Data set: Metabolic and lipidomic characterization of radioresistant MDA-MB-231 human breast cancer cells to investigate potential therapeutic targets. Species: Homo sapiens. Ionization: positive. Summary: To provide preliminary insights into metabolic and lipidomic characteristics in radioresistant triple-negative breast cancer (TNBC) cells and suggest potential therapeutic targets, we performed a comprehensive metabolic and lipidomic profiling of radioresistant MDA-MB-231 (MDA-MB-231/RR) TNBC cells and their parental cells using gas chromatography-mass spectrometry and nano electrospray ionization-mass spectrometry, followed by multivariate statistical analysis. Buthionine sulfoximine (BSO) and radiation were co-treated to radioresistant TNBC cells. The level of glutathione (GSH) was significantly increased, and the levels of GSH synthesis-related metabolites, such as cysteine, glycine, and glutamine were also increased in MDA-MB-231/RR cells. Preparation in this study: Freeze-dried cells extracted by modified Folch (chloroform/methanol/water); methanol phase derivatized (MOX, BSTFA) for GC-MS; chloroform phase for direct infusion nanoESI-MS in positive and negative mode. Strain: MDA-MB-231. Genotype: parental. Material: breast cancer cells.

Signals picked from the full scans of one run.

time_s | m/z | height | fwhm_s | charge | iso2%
45 | 1008.6 | 1.8e4 | 2 | - | -
45 | 533.0 | 2.1e4 | 1 | - | -
45 | 671.2 | 1.9e4 | 6 | - | -
45 | 1032.8 | 1.9e4 | 1 | - | -
45 | 772.9 | 1.7e4 | 2 | - | -
46 | 1043.5 | 2.0e4 | 8 | - | -
46 | 614.8 | 1.9e4 | 5 | - | -
46 | 810.9 | 1.7e4 | 1 | - | -
46 | 598.6 | 1.7e4 | 13 | 1 | -
46 | 508.6 | 2.8e4 | 6 | - | -
46 | 703.3 | 2.7e4 | 2 | - | -
46 | 614.8 | 1.6e4 | 3 | - | -
46 | 804.9 | 2.8e4 | 5 | - | -
46 | 985.2 | 2.5e4 | 3 | - | -
46 | 795.6 | 2.3e4 | 4 | - | -
46 | 504.6 | 2.3e4 | 8 | - | -
46 | 794.4 | 2.1e4 | 5 | - | -
46 | 832.6 | 2.1e4 | 0 | - | -
46 | 735.5 | 2.0e4 | 6 | - | -
46 | 609.7 | 2.0e4 | 1 | - | -
46 | 1026.9 | 2.0e4 | 3 | - | -
46 | 792.4 | 1.7e4 | 7 | - | -
46 | 522.7 | 1.6e4 | 3 | - | -
46 | 1034.7 | 2.1e4 | 2 | - | -
46 | 721.5 | 2.0e4 | 5 | 1 | -
46 | 811.5 | 1.9e4 | 4 | - | -
46 | 768.3 | 1.7e4 | 1 | - | -
46 | 670.3 | 1.6e4 | 3 | - | -
46 | 808.6 | 2.8e4 | 7 | - | -
46 | 834.4 | 2.4e4 | 5 | - | -
46 | 563.7 | 2.2e4 | 2 | - | -
46 | 718.7 | 2.1e4 | 2 | - | -
46 | 627.5 | 1.8e4 | 4 | - | -
46 | 1170.3 | 1.7e4 | 4 | - | -
46 | 797.5 | 3.1e4 | 1 | - | -
46 | 833.0 | 2.4e4 | 9 | - | -
46 | 774.3 | 1.8e4 | 2 | - | -
46 | 607.9 | 1.8e4 | 7 | - | -
46 | 794.9 | 1.7e4 | 2 | - | -
46 | 688.0 | 1.7e4 | 4 | - | -
46 | 1035.4 | 3.0e4 | 1 | - | -
46 | 706.5 | 2.4e4 | 5 | - | -
46 | 719.6 | 2.1e4 | 2 | - | -
46 | 1037.3 | 2.0e4 | 14 | - | -
46 | 575.8 | 1.9e4 | 2 | - | -
46 | 836.6 | 1.7e4 | 1 | - | -
46 | 789.7 | 3.2e4 | 4 | - | -
46 | 831.6 | 2.8e4 | 2 | - | -
46 | 792.5 | 2.3e4 | 8 | 1 | -
46 | 833.7 | 2.0e4 | 6 | - | -
46 | 747.0 | 1.8e4 | 3 | - | -
46 | 944.9 | 1.6e4 | 3 | 1 | -
46 | 1044.3 | 1.6e4 | 8 | 1 | -
47 | 684.1 | 3.2e4 | 5 | 1 | -
47 | 790.2 | 2.6e4 | 11 | - | -
47 | 748.6 | 2.1e4 | 3 | - | -
47 | 831.7 | 2.0e4 | 2 | - | -
47 | 744.3 | 1.9e4 | 2 | - | -
47 | 815.7 | 1.9e4 | 2 | - | -
47 | 616.9 | 1.7e4 | 6 | - | -
47 | 763.3 | 1.7e4 | 4 | 1 | -
47 | 609.2 | 2.2e4 | 4 | - | -
47 | 1034.2 | 2.8e4 | 2 | - | -
47 | 796.7 | 2.6e4 | 11 | - | -
47 | 565.1 | 1.8e4 | 4 | - | -
47 | 672.9 | 1.6e4 | 1 | - | -
47 | 608.7 | 3.0e4 | 3 | - | -
47 | 896.2 | 2.6e4 | 5 | - | -
47 | 811.4 | 2.5e4 | 5 | - | -
47 | 796.4 | 2.2e4 | 5 | - | -
47 | 832.1 | 2.1e4 | 6 | - | -
47 | 832.4 | 2.1e4 | 11 | - | -
47 | 843.2 | 2.0e4 | 6 | - | -
47 | 742.5 | 1.7e4 | 6 | - | -
47 | 599.9 | 1.7e4 | 1 | - | -
47 | 480.7 | 1.6e4 | 3 | - | -
47 | 676.7 | 1.6e4 | 2 | - | -
47 | 616.2 | 1.6e4 | 5 | - | -
47 | 718.5 | 2.8e4 | 5 | - | -
47 | 612.7 | 1.8e4 | 3 | - | -
47 | 692.5 | 1.8e4 | 4 | - | -
47 | 591.0 | 1.7e4 | 7 | - | -
47 | 1036.3 | 2.4e4 | 7 | - | -
47 | 774.9 | 2.3e4 | 7 | - | -
47 | 808.8 | 2.2e4 | 1 | - | -
47 | 612.7 | 2.2e4 | 21 | - | -
47 | 1072.8 | 1.7e4 | 4 | - | -
47 | 580.3 | 1.7e4 | 3 | 1 | -
47 | 986.7 | 1.7e4 | 3 | - | -
47 | 782.7 | 2.7e4 | 1 | - | -
47 | 592.6 | 2.7e4 | 6 | - | -
47 | 1036.7 | 2.3e4 | 14 | - | -
47 | 564.5 | 2.0e4 | 3 | - | -
47 | 1020.0 | 1.6e4 | 4 | - | -
47 | 804.8 | 2.9e4 | 2 | - | -
47 | 825.2 | 2.2e4 | 3 | - | -
47 | 809.4 | 2.0e4 | 4 | - | -
47 | 1032.5 | 1.7e4 | 7 | - | -
47 | 607.1 | 1.7e4 | 6 | - | -
47 | 813.7 | 1.7e4 | 5 | - | -
47 | 1072.2 | 1.6e4 | 2 | 1 | -
47 | 790.8 | 2.8e4 | 3 | - | -
47 | 1168.1 | 2.1e4 | 7 | - | -
47 | 768.9 | 1.8e4 | 2 | - | -
47 | 987.4 | 1.8e4 | 2 | - | -
47 | 780.7 | 1.7e4 | 2 | - | -
47 | 906.9 | 1.7e4 | 1 | - | -
48 | 805.4 | 2.4e4 | 2 | - | -
48 | 703.5 | 2.0e4 | 3 | - | -
48 | 1041.7 | 2.0e4 | 6 | 1 | -
48 | 944.2 | 1.7e4 | 4 | - | -
48 | 763.6 | 1.7e4 | 4 | - | -
48 | 731.8 | 1.6e4 | 2 | - | -
48 | 1014.5 | 3.2e4 | 3 | - | -
48 | 822.8 | 2.9e4 | 8 | 1 | -
48 | 810.3 | 2.2e4 | 16 | - | -
48 | 1041.3 | 2.1e4 | 3 | - | -
48 | 609.6 | 1.9e4 | 2 | - | -
48 | 897.6 | 1.8e4 | 1 | - | -
48 | 702.5 | 1.6e4 | 1 | - | -
48 | 734.5 | 3.1e4 | 3 | - | -
48 | 610.5 | 2.7e4 | 2 | - | -
48 | 834.5 | 2.6e4 | 3 | - | -
48 | 813.4 | 2.2e4 | 6 | - | -
48 | 608.4 | 2.1e4 | 3 | - | -
48 | 798.2 | 2.1e4 | 7 | - | -
48 | 823.2 | 2.1e4 | 4 | - | -
48 | 794.3 | 2.0e4 | 2 | - | -
48 | 782.2 | 2.0e4 | 4 | - | -
48 | 579.8 | 2.0e4 | 7 | - | -
48 | 522.4 | 1.8e4 | 4 | - | -
48 | 592.9 | 2.5e4 | 10 | - | -
48 | 754.5 | 1.7e4 | 4 | - | -
48 | 614.2 | 1.6e4 | 3 | - | -
48 | 817.4 | 2.2e4 | 2 | - | -
48 | 744.5 | 2.0e4 | 7 | - | -
48 | 617.1 | 1.9e4 | 6 | - | -
48 | 680.1 | 1.8e4 | 3 | - | -
48 | 746.5 | 3.3e4 | 4 | - | -
48 | 798.4 | 2.0e4 | 7 | - | -
48 | 812.9 | 1.8e4 | 5 | - | -
48 | 1035.4 | 2.6e4 | 5 | - | -
48 | 821.0 | 2.5e4 | 11 | - | -
48 | 704.5 | 2.2e4 | 7 | - | -
48 | 585.4 | 2.1e4 | 1 | - | -
48 | 821.0 | 1.9e4 | 4 | - | -
48 | 640.9 | 1.7e4 | 10 | - | -
48 | 776.2 | 2.2e4 | 4 | - | -
48 | 615.0 | 2.0e4 | 5 | - | -
48 | 565.2 | 1.7e4 | 17 | - | -
49 | 895.5 | 3.0e4 | 7 | - | -
49 | 704.6 | 2.5e4 | 4 | - | -
49 | 577.2 | 2.4e4 | 3 | - | -
49 | 897.1 | 2.3e4 | 2 | - | -
49 | 685.1 | 2.1e4 | 3 | - | -
49 | 577.4 | 2.0e4 | 11 | - | -
49 | 687.6 | 1.9e4 | 1 | - | -
49 | 1168.6 | 1.9e4 | 1 | - | -
49 | 986.1 | 1.8e4 | 8 | 1 | -
49 | 703.2 | 1.8e4 | 5 | - | -
49 | 791.2 | 1.7e4 | 5 | - | -
49 | 747.5 | 2.3e4 | 10 | - | -
49 | 612.0 | 2.2e4 | 2 | - | -
49 | 612.8 | 2.1e4 | 13 | - | -
49 | 766.5 | 1.8e4 | 6 | - | -
49 | 835.2 | 1.7e4 | 7 | - | -
49 | 579.0 | 3.1e4 | 3 | - | -
49 | 721.4 | 2.2e4 | 8 | - | -
49 | 794.6 | 2.1e4 | 9 | - | -
49 | 1008.5 | 1.9e4 | 4 | - | -
49 | 826.0 | 1.8e4 | 3 | - | -
49 | 985.0 | 1.7e4 | 2 | - | -
49 | 812.5 | 1.7e4 | 7 | - | -
49 | 1040.2 | 1.6e4 | 9 | - | -
49 | 670.9 | 1.6e4 | 5 | - | -
49 | 1042.0 | 1.8e4 | 5 | - | -
49 | 1169.3 | 2.2e4 | 7 | - | -
49 | 625.1 | 1.9e4 | 5 | - | -
49 | 598.8 | 1.9e4 | 4 | - | -
49 | 985.8 | 1.7e4 | 1 | - | -
49 | 1014.8 | 1.6e4 | 1 | - | -
49 | 834.5 | 1.6e4 | 1 | - | -
49 | 733.3 | 2.7e4 | 3 | - | -
49 | 564.2 | 2.6e4 | 6 | - | -
49 | 562.6 | 2.4e4 | 3 | - | -
49 | 776.5 | 2.2e4 | 8 | 1 | -
49 | 633.1 | 1.7e4 | 4 | - | -
49 | 614.9 | 1.7e4 | 5 | - | -
49 | 626.3 | 1.6e4 | 1 | - | -
49 | 577.0 | 2.5e4 | 10 | - | -
49 | 686.0 | 2.4e4 | 3 | - | -
49 | 985.4 | 2.4e4 | 9 | - | -
49 | 806.4 | 1.9e4 | 12 | - | -
49 | 774.1 | 1.8e4 | 8 | - | -
49 | 677.2 | 1.8e4 | 3 | - | -
49 | 809.1 | 1.6e4 | 2 | - | -
49 | 599.3 | 1.6e4 | 5 | - | -
50 | 804.6 | 3.1e4 | 1 | - | -
50 | 585.1 | 2.7e4 | 12 | - | -
50 | 609.2 | 2.4e4 | 6 | - | -
